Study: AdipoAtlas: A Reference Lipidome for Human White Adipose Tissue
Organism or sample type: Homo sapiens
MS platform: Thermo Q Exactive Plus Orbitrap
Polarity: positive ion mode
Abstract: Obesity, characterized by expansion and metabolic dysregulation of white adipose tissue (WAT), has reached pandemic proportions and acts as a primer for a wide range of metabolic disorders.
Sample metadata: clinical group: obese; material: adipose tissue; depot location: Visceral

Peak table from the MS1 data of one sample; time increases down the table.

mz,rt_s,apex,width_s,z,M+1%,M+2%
249.002,363,2.3e5,2,-,-,-
768.949,363,2.2e5,3,-,-,-
271.973,363,2.1e6,4,-,-,-
244.954,363,2.0e6,4,-,-,-
202.969,363,1.1e6,5,-,-,-
353.976,363,9.8e5,5,-,-,-
281.952,363,6.9e5,3,-,-,-
367.952,363,6.5e5,4,-,-,-
189.970,363,6.2e5,3,-,-,-
246.951,363,6.0e5,4,-,-,-
326.957,363,5.7e5,4,-,-,-
363.955,363,5.6e5,4,-,-,-
171.099,363,4.4e5,2,-,-,-
369.950,363,4.4e5,2,-,-,-
246.924,363,3.4e5,3,-,-,-
199.949,363,2.7e5,3,-,-,-
215.126,363,2.4e5,4,-,-,-
256.017,363,2.3e5,2,-,-,-
266.975,363,2.0e5,2,-,-,-
724.422,363,1.9e5,2,-,-,-
186.991,364,2.2e6,3,-,-,-
228.984,364,1.2e6,5,-,-,-
517.983,364,1.1e6,5,-,-,-
329.007,364,1.0e6,3,-,-,-
768.959,364,9.9e5,4,2,71,-
444.960,364,9.7e5,6,-,-,-
490.963,364,9.7e5,5,-,-,-
435.979,364,9.6e5,5,-,-,-
408.960,364,9.1e5,3,-,-,-
572.966,364,7.4e5,11,-,-,-
681.988,364,7.1e5,12,-,-,-
528.959,364,3.9e5,2,-,-,-
790.963,364,3.3e5,2,-,-,-
818.965,364,2.0e6,7,-,-,-
708.490,364,2.0e6,10,-,-,-
258.054,364,1.5e6,15,-,-,-
366.975,364,1.4e6,6,-,-,-
755.000,364,1.2e6,10,-,-,-
585.986,364,1.2e6,10,-,-,-
526.964,364,1.2e6,8,-,-,-
809.961,364,1.2e6,3,-,-,-
530.982,364,1.2e6,9,-,-,-
554.973,364,1.1e6,8,-,-,-
468.971,364,9.5e5,4,-,-,-
608.967,364,9.0e5,13,-,-,-
364.953,364,9.0e5,7,-,-,-
632.977,364,8.0e5,13,-,-,-
727.957,364,7.8e5,4,-,-,-
599.985,364,7.0e5,13,-,-,-
550.975,364,7.0e5,3,-,-,-
638.999,364,6.8e5,4,-,-,-
411.010,364,6.4e5,4,-,-,-
850.961,364,4.9e5,3,-,-,-
591.997,364,4.1e5,4,-,-,-
610.962,364,2.5e5,2,-,-,-
900.968,365,1.8e6,3,1,31,-
432.987,365,1.7e6,7,-,-,-
340.057,365,1.7e6,12,-,-,-
982.972,365,1.5e6,7,1,30,-
446.956,365,6.0e5,5,-,-,-
912.995,365,2.1e6,8,-,-,-
351.011,365,1.8e6,3,-,-,-
400.078,365,1.8e6,4,-,-,-
1036.000,365,1.5e6,10,-,-,-
1062.029,365,1.1e6,7,-,-,-
678.479,365,1.1e6,7,2,53,-
427.991,365,5.7e5,3,-,-,-
803.505,365,5.3e5,4,-,-,-
173.079,365,5.3e5,7,-,-,-
672.997,366,1.6e6,10,-,-,-
277.098,366,1.5e6,5,-,-,-
846.028,366,9.2e5,8,-,-,-
919.005,366,7.9e5,10,-,-,-
772.972,366,7.7e5,4,-,-,-
189.073,366,5.8e5,6,-,-,-
713.007,366,5.4e5,6,-,-,-
555.474,366,5.0e5,10,-,-,-
351.216,366,4.1e5,4,-,-,-
1089.363,366,1.6e6,6,-,-,-
1116.698,366,1.6e6,8,-,-,-
1064.975,366,1.1e6,7,-,-,-
1077.503,366,9.4e5,7,-,-,-
964.989,366,8.6e5,10,-,-,-
911.007,366,8.2e5,8,-,-,-
474.993,366,6.9e5,5,-,-,-
993.010,366,5.4e5,10,-,-,-
169.751,366,4.7e5,7,-,-,-
953.998,367,1.8e6,11,2,68,-
872.496,367,1.4e6,8,-,-,-
747.001,367,1.4e6,10,-,-,-
1118.004,367,1.2e6,8,-,-,-
556.009,367,1.2e6,9,-,-,-
1171.701,367,1.0e6,4,-,-,-
795.010,367,9.5e5,7,-,-,-
447.020,367,7.0e5,8,-,-,-
228.022,367,6.1e5,5,-,-,-
666.001,367,4.9e5,5,-,-,-
718.979,367,1.9e6,7,-,-,-
582.995,367,1.9e6,12,-,-,-
736.962,367,1.3e6,12,-,-,-
829.004,367,1.2e6,10,-,-,-
758.008,367,9.2e5,5,-,-,-
760.482,367,7.8e5,5,-,-,-
672.006,367,7.0e5,9,-,-,-
1062.363,367,6.5e5,8,-,-,-
417.980,367,6.0e5,6,-,-,-
188.002,367,5.4e5,3,-,-,-
845.994,367,5.1e5,11,-,-,-
677.978,368,2.0e6,7,1,49,-
187.001,368,1.9e6,11,-,-,-
596.476,368,1.9e6,6,2,56,-
995.500,368,1.2e6,5,-,-,-
186.988,368,9.2e5,8,-,-,-
882.985,368,8.7e5,9,-,-,-
955.000,368,8.0e5,6,-,-,-
664.998,369,2.0e6,10,-,-,-
1171.534,369,1.9e6,5,2,151,-
831.494,369,1.6e6,4,-,-,-
597.513,369,1.5e6,6,-,-,-
502.981,369,1.4e6,8,-,-,-
1036.502,369,1.2e6,8,-,-,-
1159.005,369,1.2e6,9,-,-,-
837.003,369,1.1e6,11,-,-,-
253.975,369,7.3e5,10,-,-,-
1034.695,369,6.7e5,6,-,-,-
923.988,369,6.7e5,6,-,-,-
795.511,369,5.1e5,5,-,-,-
269.013,369,2.0e6,4,-,-,-
220.167,369,1.8e6,4,-,-,-
268.982,369,1.7e6,6,-,-,-
272.006,369,1.2e6,10,-,-,-
436.012,369,1.2e6,10,-,-,-
844.524,369,1.1e6,9,-,-,-
637.478,369,1.0e6,11,-,-,-
1171.367,369,9.6e5,5,-,-,-
283.014,369,9.4e5,10,-,-,-
186.986,369,9.1e5,9,-,-,-
1007.360,369,9.0e5,5,-,-,-
877.013,369,8.3e5,8,-,-,-
513.972,369,7.7e5,8,-,-,-
187.079,369,7.5e5,11,-,-,-
762.521,369,7.4e5,8,-,-,-
529.024,369,7.2e5,7,-,-,-
433.030,369,7.1e5,5,-,-,-
301.141,369,6.8e5,8,-,-,-
959.017,369,6.7e5,4,-,-,-
186.912,369,6.5e5,12,-,-,-
351.022,369,5.9e5,9,-,-,-
350.787,369,4.8e5,10,-,-,-
1009.031,370,2.3e6,8,-,-,-
759.981,370,1.9e6,7,-,-,-
269.010,370,1.9e6,10,-,-,-
1091.035,370,1.7e6,6,-,-,-
231.084,370,1.7e6,5,-,-,-
1116.363,370,1.3e6,4,-,-,-
268.953,370,1.3e6,6,-,-,-
1034.360,370,1.3e6,6,-,-,-
392.990,370,7.3e5,8,-,-,-
800.982,370,2.1e6,5,-,-,-
590.994,370,2.0e6,15,-,-,-
515.029,370,2.0e6,6,-,-,-
749.491,370,1.9e6,8,-,-,-
335.069,370,1.3e6,4,-,-,-
913.497,370,1.2e6,4,2,103,-
626.987,370,9.4e5,9,-,-,-
885.526,370,8.3e5,8,-,-,-
836.012,370,7.5e5,6,-,-,-
499.075,370,5.9e5,6,-,-,-
186.982,370,5.5e5,10,-,-,-
205.006,370,4.8e5,4,-,-,-
190.003,370,4.3e5,5,-,-,-
544.484,371,2.4e6,6,-,-,-
237.075,371,2.3e6,11,-,-,-
994.998,371,2.2e6,4,-,-,-
172.980,371,1.2e6,7,-,-,-
831.996,371,1.1e6,8,-,-,-
719.480,371,9.6e5,4,-,-,-
978.578,371,7.5e5,4,1,81,-
189.002,371,6.6e5,9,-,-,-
812.556,371,2.1e6,6,1,43,-
1077.002,371,1.3e6,10,-,-,-
269.143,371,1.3e6,8,-,-,-
809.960,371,1.1e6,2,-,-,-
269.016,371,1.1e6,10,-,-,-
852.551,371,9.6e5,8,-,-,-
417.072,371,7.8e5,7,-,-,-
638.999,371,7.1e5,6,-,-,-
499.984,371,5.2e5,5,-,-,-
446.956,371,4.5e5,10,-,-,-
841.983,372,1.2e6,9,-,-,-
768.958,372,9.3e5,5,-,-,-
187.003,372,9.1e5,5,-,-,-
936.569,372,9.0e5,6,-,-,-
572.956,372,8.9e5,5,-,-,-
894.559,372,8.3e5,6,1,82,-
727.957,372,8.2e5,4,-,-,-
901.971,372,5.5e5,5,-,-,-
185.115,372,4.7e5,8,-,-,-
667.488,372,2.1e6,11,-,-,-
898.590,372,1.5e6,6,1,53,-
